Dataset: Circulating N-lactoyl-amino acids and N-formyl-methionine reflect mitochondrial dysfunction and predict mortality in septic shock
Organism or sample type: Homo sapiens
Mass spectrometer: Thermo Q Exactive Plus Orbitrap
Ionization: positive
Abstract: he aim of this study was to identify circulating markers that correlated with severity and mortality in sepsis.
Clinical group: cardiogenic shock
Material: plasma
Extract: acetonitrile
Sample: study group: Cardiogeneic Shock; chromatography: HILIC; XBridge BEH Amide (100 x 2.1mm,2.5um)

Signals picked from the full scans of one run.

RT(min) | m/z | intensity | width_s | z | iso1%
6.71 | 627.128 | 7.8e5 | 5 | - | -
6.71 | 73.452 | 6.6e5 | 3 | - | -
6.71 | 347.014 | 3.8e5 | 8 | - | -
6.71 | 73.399 | 3.2e5 | 6 | - | -
6.71 | 152.071 | 2.3e5 | 25 | - | -
6.71 | 74.060 | 2.2e5 | 49 | - | -
6.71 | 721.103 | 1.5e5 | 8 | - | -
6.73 | 114.055 | 1.6e6 | 7 | - | -
6.73 | 349.054 | 1.3e6 | 5 | - | -
6.73 | 331.547 | 1.3e6 | 5 | - | -
6.73 | 371.075 | 1.2e6 | 6 | - | -
6.73 | 166.026 | 1.2e6 | 6 | - | -
6.73 | 73.273 | 1.1e6 | 7 | - | -
6.73 | 88.039 | 1.1e6 | 7 | - | -
6.73 | 665.074 | 1.0e6 | 5 | - | -
6.73 | 661.583 | 9.4e5 | 3 | - | -
6.73 | 146.044 | 6.5e5 | 6 | - | -
6.73 | 339.036 | 6.3e5 | 6 | - | -
6.73 | 328.082 | 5.3e5 | 6 | - | -
6.73 | 82.759 | 4.4e5 | 6 | - | -
6.73 | 140.002 | 3.4e5 | 5 | - | -
6.73 | 77.800 | 3.2e5 | 6 | - | -
6.73 | 176.055 | 3.1e5 | 5 | - | -
6.73 | 676.047 | 2.8e5 | 7 | - | -
6.73 | 73.524 | 2.5e5 | 6 | - | -
6.73 | 101.047 | 2.2e5 | 6 | - | -
6.73 | 292.737 | 2.2e5 | 7 | - | -
6.73 | 315.039 | 1.9e5 | 10 | - | -
6.73 | 937.205 | 1.3e5 | 13 | - | -
6.75 | 991.119 | 1.2e6 | 6 | - | -
6.75 | 175.031 | 9.2e5 | 6 | - | -
6.75 | 287.055 | 9.1e5 | 6 | - | -
6.75 | 429.012 | 5.8e5 | 10 | - | -
6.75 | 507.055 | 4.7e5 | 5 | - | -
6.75 | 187.041 | 2.9e5 | 6 | - | -
6.75 | 683.065 | 2.6e5 | 16 | - | -
6.77 | 307.114 | 7.9e5 | 9 | - | -
6.77 | 192.032 | 1.6e5 | 14 | - | -
6.79 | 188.075 | 1.7e5 | 5 | - | -
6.79 | 127.050 | 1.5e5 | 7 | - | -
6.79 | 158.092 | 1.4e5 | 9 | - | -
6.79 | 160.080 | 7.9e4 | 6 | - | -
6.81 | 351.159 | 2.2e5 | 8 | - | -
6.81 | 104.992 | 1.8e5 | 76 | - | -
6.81 | 975.153 | 1.0e5 | 11 | - | -
6.81 | 109.060 | 8.8e4 | 37 | - | -
6.81 | 163.116 | 8.6e4 | 9 | - | -
6.81 | 130.159 | 7.8e4 | 254 | - | -
6.83 | 266.160 | 2.9e5 | 6 | - | -
6.83 | 75.947 | 2.1e5 | 6 | - | -
6.83 | 237.097 | 1.1e5 | 8 | - | -
6.83 | 160.133 | 1.0e5 | 13 | - | -
6.83 | 276.119 | 8.6e4 | 15 | - | -
6.83 | 279.159 | 7.7e4 | 18 | - | -
6.85 | 317.056 | 3.4e5 | 175 | - | -
6.85 | 393.057 | 3.3e5 | 14 | - | -
6.85 | 363.223 | 1.5e5 | 6 | - | -
6.85 | 287.146 | 1.3e5 | 7 | - | -
6.85 | 336.140 | 1.2e5 | 6 | - | -
6.85 | 81.045 | 1.2e5 | 56 | - | -
6.85 | 302.020 | 1.1e5 | 19 | - | -
6.85 | 192.050 | 9.8e4 | 23 | - | -
6.85 | 159.113 | 9.5e4 | 14 | - | -
6.85 | 182.081 | 9.1e4 | 29 | - | -
6.85 | 136.076 | 7.5e4 | 93 | - | -
6.87 | 407.214 | 5.8e5 | 7 | 1 | 16
6.87 | 323.181 | 2.9e5 | 6 | - | -
6.87 | 667.100 | 2.0e5 | 18 | - | -
6.87 | 171.076 | 1.9e5 | 56 | - | -
6.87 | 629.153 | 1.9e5 | 13 | - | -
6.87 | 72.081 | 1.2e5 | 42 | - | -
6.87 | 250.111 | 1.1e5 | 20 | - | -
6.87 | 329.201 | 8.6e4 | 5 | - | -
6.87 | 263.124 | 7.8e4 | 13 | - | -
6.89 | 282.058 | 1.4e6 | 9 | 1 | 8
6.89 | 191.103 | 8.1e5 | 37 | - | -
6.89 | 451.203 | 7.7e5 | 7 | 1 | 17
6.89 | 122.081 | 7.2e5 | 8 | - | -
6.89 | 124.087 | 5.3e5 | 43 | 1 | 9
6.89 | 473.149 | 4.8e5 | 6 | - | -
6.89 | 221.132 | 4.5e5 | 14 | 1 | 16
6.89 | 110.071 | 4.4e5 | 9 | - | -
6.89 | 74.097 | 3.4e5 | 81 | - | -
6.89 | 451.167 | 3.3e5 | 6 | - | -
6.89 | 375.008 | 3.2e5 | 25 | 1 | 14
6.89 | 226.105 | 1.4e5 | 5 | - | -
6.89 | 204.111 | 1.3e5 | 6 | - | -
6.89 | 375.188 | 1.3e5 | 6 | - | -
6.89 | 119.090 | 1.1e5 | 462 | - | -
6.89 | 408.179 | 9.5e4 | 12 | - | -
6.89 | 132.077 | 9.3e4 | 54 | - | -
6.89 | 403.084 | 8.9e4 | 7 | - | -
6.89 | 450.993 | 8.6e4 | 9 | - | -
6.89 | 292.925 | 7.9e4 | 7 | - | -
6.91 | 351.213 | 1.1e5 | 6 | - | -
6.91 | 363.036 | 8.1e4 | 10 | - | -
6.91 | 263.088 | 7.6e4 | 13 | - | -
6.91 | 698.029 | 7.5e4 | 19 | 1 | 40
6.93 | 343.192 | 6.2e5 | 6 | - | -
6.93 | 394.146 | 2.3e5 | 5 | - | -
6.93 | 188.176 | 1.7e5 | 62 | - | -
6.93 | 416.128 | 1.6e5 | 5 | - | -
6.93 | 437.187 | 1.4e5 | 6 | - | -
6.93 | 344.014 | 1.3e5 | 25 | - | -
6.93 | 120.066 | 1.1e5 | 35 | - | -
6.93 | 705.047 | 8.3e4 | 17 | - | -
6.93 | 219.097 | 7.9e4 | 8 | - | -
6.95 | 419.177 | 5.6e5 | 7 | 1 | 18
6.95 | 337.142 | 3.2e5 | 21 | 1 | 18
6.95 | 359.044 | 2.3e5 | 29 | - | -
6.95 | 314.894 | 1.3e5 | 7 | - | -
6.95 | 340.099 | 1.3e5 | 7 | - | -
6.95 | 315.115 | 9.7e4 | 14 | - | -
6.95 | 172.097 | 8.9e4 | 48 | - | -
6.95 | 232.140 | 7.7e4 | 8 | - | -
6.97 | 147.076 | 1.8e6 | 14 | - | -
6.97 | 295.150 | 1.2e6 | 7 | 1 | 12
6.97 | 337.062 | 7.1e5 | 30 | 1 | 12
6.97 | 301.170 | 3.5e5 | 8 | - | -
6.97 | 104.071 | 3.1e5 | 13 | - | -
6.97 | 522.203 | 2.1e5 | 8 | 1 | 23
6.97 | 527.158 | 1.1e5 | 7 | - | -
6.97 | 689.082 | 9.1e4 | 17 | - | -
6.97 | 325.113 | 8.2e4 | 7 | - | -
6.97 | 104.107 | 7.9e4 | 52 | - | -
6.99 | 129.102 | 9.9e5 | 10 | 1 | 7
6.99 | 239.139 | 6.0e5 | 8 | 1 | 16
6.99 | 396.990 | 1.0e5 | 23 | - | -
7.01 | 83.060 | 2.0e5 | 102 | - | -
7.01 | 332.193 | 1.7e5 | 7 | - | -
7.01 | 353.036 | 9.3e4 | 23 | - | -
7.03 | 114.066 | 5.5e5 | 80 | - | -
7.05 | 219.134 | 2.7e5 | 7 | - | -
7.05 | 247.140 | 2.5e5 | 7 | - | -
7.05 | 176.103 | 2.0e5 | 32 | - | -
7.07 | 309.166 | 1.7e6 | 6 | 1 | 13
7.07 | 130.050 | 1.4e6 | 37 | 1 | 6
7.07 | 177.087 | 9.5e5 | 35 | 1 | 8
7.07 | 315.186 | 6.0e5 | 6 | 1 | 7
7.07 | 291.155 | 2.9e5 | 6 | - | -
7.07 | 255.047 | 1.9e5 | 16 | - | -
7.07 | 93.065 | 1.7e5 | 74 | - | -
7.07 | 571.069 | 1.7e5 | 9 | - | -
7.07 | 318.177 | 9.7e4 | 8 | - | -
7.07 | 593.051 | 8.4e4 | 11 | - | -
7.07 | 192.106 | 8.1e4 | 32 | - | -
7.09 | 284.995 | 2.5e5 | 40 | - | -
7.09 | 85.040 | 1.6e5 | 481 | - | -
7.11 | 235.148 | 1.3e6 | 11 | 1 | 11
7.11 | 257.074 | 1.6e5 | 23 | - | -
7.11 | 322.077 | 9.9e4 | 6 | - | -
7.11 | 171.090 | 8.9e4 | 43 | - | -
7.13 | 196.010 | 1.4e5 | 19 | - | -
7.13 | 265.009 | 9.6e4 | 20 | - | -
7.15 | 306.977 | 9.8e4 | 33 | - | -
7.15 | 495.193 | 9.0e4 | 7 | - | -
7.15 | 227.064 | 8.6e4 | 25 | - | -
7.15 | 281.049 | 8.3e4 | 56 | - | -
7.17 | 110.071 | 1.1e6 | 56 | 1 | 6
7.17 | 225.123 | 3.3e5 | 8 | - | -
7.17 | 144.102 | 2.2e5 | 7 | - | -
7.17 | 290.146 | 9.7e4 | 8 | - | -
7.17 | 157.074 | 7.7e4 | 39 | - | -
7.19 | 204.134 | 4.1e5 | 10 | 1 | 12
7.21 | 263.013 | 9.9e5 | 32 | - | -
7.21 | 278.987 | 6.3e5 | 20 | 1 | 6
7.21 | 226.116 | 1.3e5 | 13 | - | -
7.23 | 302.135 | 9.5e5 | 11 | 1 | 14
7.23 | 359.124 | 1.8e5 | 63 | - | -
7.23 | 242.090 | 1.0e5 | 11 | - | -
7.23 | 430.162 | 9.9e4 | 62 | 1 | 18
7.23 | 375.099 | 8.6e4 | 60 | - | -
7.25 | 276.156 | 1.6e5 | 9 | - | -
7.25 | 370.074 | 8.5e4 | 11 | - | -
7.27 | 262.051 | 1.5e5 | 14 | - | -
7.27 | 196.118 | 1.3e5 | 43 | - | -
7.27 | 178.059 | 1.1e5 | 41 | - | -
7.30 | 206.055 | 2.2e5 | 15 | - | -
7.30 | 169.058 | 9.8e4 | 49 | - | -
7.36 | 304.162 | 2.5e5 | 9 | - | -
7.36 | 218.150 | 7.4e4 | 10 | - | -
7.38 | 288.167 | 1.8e5 | 9 | - | -
7.38 | 203.053 | 7.5e4 | 23 | - | -
7.42 | 290.146 | 1.2e5 | 12 | - | -
7.45 | 279.155 | 3.5e5 | 14 | 1 | 13
7.45 | 164.921 | 1.0e5 | 61 | - | -
7.47 | 276.156 | 1.5e5 | 9 | - | -
7.47 | 184.108 | 1.5e5 | 15 | - | -
7.47 | 262.140 | 9.6e4 | 11 | - | -
7.53 | 172.108 | 1.4e5 | 11 | - | -
7.53 | 689.211 | 1.1e5 | 6 | 1 | 27
7.55 | 204.148 | 4.3e5 | 13 | - | -
7.55 | 188.116 | 1.8e5 | 6 | - | -
7.55 | 375.224 | 1.5e5 | 6 | - | -
7.55 | 70.065 | 8.2e4 | 13 | - | -
7.57 | 203.138 | 8.4e4 | 11 | - | -
7.59 | 203.143 | 1.8e5 | 11 | - | -
7.59 | 244.166 | 1.1e5 | 14 | - | -
7.59 | 142.939 | 9.5e4 | 59 | - | -
7.59 | 219.170 | 9.4e4 | 12 | - | -
